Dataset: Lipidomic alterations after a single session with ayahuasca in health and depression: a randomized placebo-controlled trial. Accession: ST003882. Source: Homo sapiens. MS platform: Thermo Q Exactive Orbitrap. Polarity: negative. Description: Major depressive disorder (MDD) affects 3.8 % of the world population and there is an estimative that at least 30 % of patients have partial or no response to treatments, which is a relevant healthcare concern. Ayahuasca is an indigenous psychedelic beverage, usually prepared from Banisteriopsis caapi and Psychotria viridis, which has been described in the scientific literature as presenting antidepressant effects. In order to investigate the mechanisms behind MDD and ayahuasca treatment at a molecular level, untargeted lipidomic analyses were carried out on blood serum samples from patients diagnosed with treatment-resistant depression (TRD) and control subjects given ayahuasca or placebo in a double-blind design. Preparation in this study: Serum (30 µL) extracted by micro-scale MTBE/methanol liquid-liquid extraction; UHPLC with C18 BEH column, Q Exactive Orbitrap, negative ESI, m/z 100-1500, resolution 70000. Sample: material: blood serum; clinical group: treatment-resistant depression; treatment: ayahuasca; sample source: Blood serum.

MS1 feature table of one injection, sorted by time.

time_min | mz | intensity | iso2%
12.50 | 255.0876 | 2.4e5 | -
12.50 | 131.0713 | 2.3e5 | -
12.51 | 311.1500 | 2.0e5 | -
12.51 | 451.3792 | 1.6e5 | -
12.52 | 325.1422 | 2.7e5 | -
12.52 | 377.2181 | 2.3e5 | -
12.52 | 392.1563 | 2.1e5 | -
12.52 | 373.1503 | 1.8e5 | -
12.53 | 127.0764 | 3.4e5 | -
12.53 | 369.2643 | 1.5e5 | -
12.54 | 166.0873 | 2.2e5 | -
12.54 | 247.1186 | 1.9e5 | -
12.54 | 355.2490 | 1.6e5 | -
12.54 | 371.2436 | 1.5e5 | -
12.56 | 507.4780 | 3.6e5 | -
12.56 | 209.9689 | 3.5e5 | -
12.56 | 153.0226 | 2.2e5 | -
12.56 | 531.3169 | 1.9e5 | -
12.56 | 341.3059 | 1.9e5 | -
12.56 | 141.0124 | 1.7e5 | -
12.57 | 495.4419 | 2.3e5 | -
12.57 | 283.1182 | 2.1e5 | -
12.57 | 491.2492 | 2.0e5 | -
12.57 | 281.0366 | 2.0e5 | -
12.57 | 233.1030 | 1.9e5 | -
12.57 | 471.2591 | 1.8e5 | -
12.57 | 413.2544 | 1.4e5 | -
12.58 | 173.1182 | 4.0e5 | -
12.58 | 369.1915 | 2.1e5 | -
12.58 | 383.3167 | 2.0e5 | -
12.59 | 125.9948 | 3.0e5 | -
12.59 | 217.0139 | 2.8e5 | -
12.59 | 382.3408 | 1.7e5 | -
12.59 | 141.0534 | 1.6e5 | -
12.61 | 253.1074 | 2.3e5 | -
12.61 | 418.2149 | 2.3e5 | -
12.61 | 214.1086 | 1.8e5 | -
12.61 | 387.2753 | 1.6e5 | -
12.62 | 358.9618 | 2.2e5 | -
12.62 | 391.2337 | 1.7e5 | -
12.62 | 459.2234 | 1.6e5 | -
12.63 | 539.3451 | 2.8e5 | -
12.63 | 211.0977 | 2.2e5 | -
12.63 | 329.1968 | 2.1e5 | -
12.63 | 168.0302 | 2.0e5 | -
12.63 | 447.2712 | 1.8e5 | -
12.63 | 443.0454 | 1.7e5 | -
12.63 | 295.1536 | 1.4e5 | -
12.64 | 660.5531 | 4.1e5 | -
12.64 | 266.1514 | 3.5e5 | -
12.64 | 776.6150 | 3.2e5 | -
12.64 | 670.5735 | 2.8e5 | -
12.64 | 536.2710 | 2.7e5 | -
12.64 | 508.2397 | 2.6e5 | -
12.64 | 204.0265 | 2.0e5 | -
12.64 | 280.0402 | 2.0e5 | -
12.64 | 299.1133 | 1.9e5 | -
12.64 | 170.9112 | 1.8e5 | -
12.64 | 126.0924 | 1.7e5 | -
12.64 | 197.9631 | 1.7e5 | -
12.64 | 465.9866 | 1.7e5 | -
12.64 | 282.9809 | 1.6e5 | -
12.64 | 465.2262 | 1.6e5 | -
12.65 | 309.1736 | 2.9e5 | -
12.65 | 291.1450 | 2.5e5 | -
12.65 | 478.2295 | 2.3e5 | -
12.65 | 297.2073 | 1.6e5 | -
12.65 | 357.1322 | 1.5e5 | -
12.65 | 353.3424 | 1.3e5 | -
12.67 | 150.0018 | 2.1e5 | -
12.67 | 297.1346 | 1.8e5 | -
12.67 | 469.1578 | 1.8e5 | -
12.67 | 422.2051 | 1.7e5 | -
12.67 | 475.1750 | 1.7e5 | -
12.67 | 409.3321 | 1.6e5 | -
12.67 | 431.2650 | 1.5e5 | -
12.67 | 483.1733 | 1.4e5 | -
12.68 | 353.3060 | 1.9e5 | -
12.68 | 531.2815 | 1.9e5 | -
12.68 | 325.1057 | 1.7e5 | -
12.68 | 313.2749 | 1.6e5 | -
12.69 | 184.0979 | 3.9e5 | -
12.69 | 385.2596 | 1.9e5 | -
12.69 | 129.0306 | 1.7e5 | -
12.69 | 361.9891 | 1.7e5 | -
12.69 | 245.1758 | 1.6e5 | -
12.69 | 205.1444 | 1.5e5 | -
12.70 | 399.1792 | 1.9e5 | -
12.70 | 317.1242 | 1.8e5 | -
12.71 | 338.2396 | 2.4e5 | -
12.71 | 141.0112 | 2.1e5 | -
12.71 | 371.2438 | 2.0e5 | -
12.71 | 343.1398 | 1.7e5 | -
12.71 | 341.2065 | 1.6e5 | -
12.73 | 144.1111 | 2.4e5 | -
12.73 | 643.5544 | 2.3e5 | -
12.73 | 438.1980 | 2.2e5 | -
12.73 | 359.2440 | 2.2e5 | -
12.73 | 320.1098 | 2.0e5 | -
12.73 | 351.2520 | 1.9e5 | -
12.73 | 465.1897 | 1.9e5 | -
12.73 | 369.1683 | 1.9e5 | -
12.73 | 489.1903 | 1.8e5 | -
12.73 | 315.2541 | 1.8e5 | -
12.73 | 397.2448 | 1.6e5 | -
12.73 | 423.4207 | 1.5e5 | -
12.74 | 253.0849 | 1.9e5 | -
12.74 | 341.1603 | 1.9e5 | -
12.74 | 277.1293 | 1.8e5 | -
12.74 | 314.1684 | 1.7e5 | -
12.74 | 425.2759 | 1.6e5 | -
12.75 | 473.2815 | 2.8e5 | -
12.75 | 436.1824 | 2.0e5 | -
12.75 | 520.2793 | 2.0e5 | -
12.75 | 122.0329 | 1.9e5 | -
12.75 | 311.1500 | 1.7e5 | -
12.75 | 195.1027 | 1.7e5 | -
12.75 | 269.1031 | 1.6e5 | -
12.75 | 313.2022 | 1.4e5 | -
12.78 | 396.1462 | 3.4e5 | -
12.78 | 165.0669 | 2.0e5 | -
12.78 | 259.0823 | 1.9e5 | -
12.78 | 295.1314 | 1.8e5 | -
12.78 | 287.0446 | 1.8e5 | -
12.78 | 341.3060 | 1.6e5 | -
12.79 | 450.1981 | 2.5e5 | -
12.79 | 424.1799 | 2.4e5 | -
12.79 | 186.0311 | 1.9e5 | -
12.79 | 670.5731 | 1.6e5 | -
12.79 | 293.1165 | 1.5e5 | -
12.79 | 385.2235 | 1.4e5 | -
12.80 | 355.1529 | 2.4e5 | -
12.80 | 397.1999 | 2.4e5 | -
12.80 | 111.0452 | 2.1e5 | -
12.80 | 425.1948 | 2.0e5 | -
12.80 | 126.9050 | 2.0e5 | -
12.80 | 409.1994 | 1.8e5 | -
12.80 | 297.1704 | 1.7e5 | -
12.81 | 208.0155 | 2.3e5 | -
12.81 | 323.0904 | 2.0e5 | -
12.81 | 492.2451 | 1.7e5 | -
12.81 | 359.9394 | 1.7e5 | -
12.81 | 172.1059 | 1.6e5 | -
12.82 | 197.0821 | 2.7e5 | -
12.82 | 343.0370 | 2.1e5 | -
12.82 | 495.4419 | 2.0e5 | -
12.82 | 207.0663 | 1.5e5 | -
12.82 | 288.0308 | 1.4e5 | -
12.84 | 248.5816 | 1.8e5 | -
12.84 | 427.1740 | 1.8e5 | -
12.84 | 277.9361 | 1.3e5 | -
12.85 | 509.2522 | 2.1e5 | -
12.85 | 509.3532 | 1.9e5 | -
12.85 | 520.2785 | 1.6e5 | -
12.85 | 197.9630 | 1.2e5 | -
12.86 | 108.9965 | 3.1e5 | -
12.86 | 287.9944 | 2.2e5 | -
12.86 | 379.1975 | 1.5e5 | -
12.86 | 220.9810 | 1.4e5 | -
12.87 | 395.1838 | 2.4e5 | -
12.87 | 153.0227 | 2.1e5 | -
12.87 | 275.1138 | 2.1e5 | -
12.87 | 389.2906 | 1.7e5 | -
12.88 | 260.9462 | 3.1e5 | -
12.88 | 381.1685 | 3.0e5 | -
12.88 | 291.1449 | 2.0e5 | -
12.89 | 313.2748 | 2.1e5 | -
12.89 | 439.2101 | 2.1e5 | -
12.89 | 323.0905 | 2.0e5 | -
12.89 | 267.1239 | 1.7e5 | -
12.89 | 323.2208 | 1.6e5 | -
12.91 | 339.1215 | 2.4e5 | -
12.91 | 363.1217 | 2.0e5 | -
12.91 | 286.9689 | 1.9e5 | -
12.91 | 356.1715 | 1.7e5 | -
12.91 | 297.2071 | 1.5e5 | -
12.92 | 337.1423 | 2.8e5 | -
12.92 | 286.0032 | 2.4e5 | -
12.92 | 351.1579 | 2.1e5 | -
12.92 | 334.9705 | 1.8e5 | -
12.92 | 335.2359 | 1.8e5 | -
12.93 | 484.3124 | 3.2e5 | -
12.93 | 323.1265 | 3.1e5 | -
12.93 | 391.1978 | 2.1e5 | -
12.93 | 775.6122 | 2.1e5 | -
12.93 | 438.1985 | 1.8e5 | -
12.93 | 401.2544 | 1.7e5 | -
12.93 | 281.0367 | 1.5e5 | -
12.94 | 369.1277 | 3.3e5 | -
12.94 | 467.2057 | 3.3e5 | -
12.94 | 206.9746 | 3.2e5 | -
12.94 | 295.0953 | 3.2e5 | -
12.94 | 321.1111 | 3.0e5 | -
12.94 | 367.1527 | 3.0e5 | -
12.94 | 411.1791 | 2.9e5 | -
12.94 | 335.1267 | 2.8e5 | -
12.94 | 339.1579 | 2.5e5 | -
12.94 | 437.1949 | 2.4e5 | -
12.94 | 353.1734 | 2.2e5 | -
12.94 | 367.1344 | 2.1e5 | -
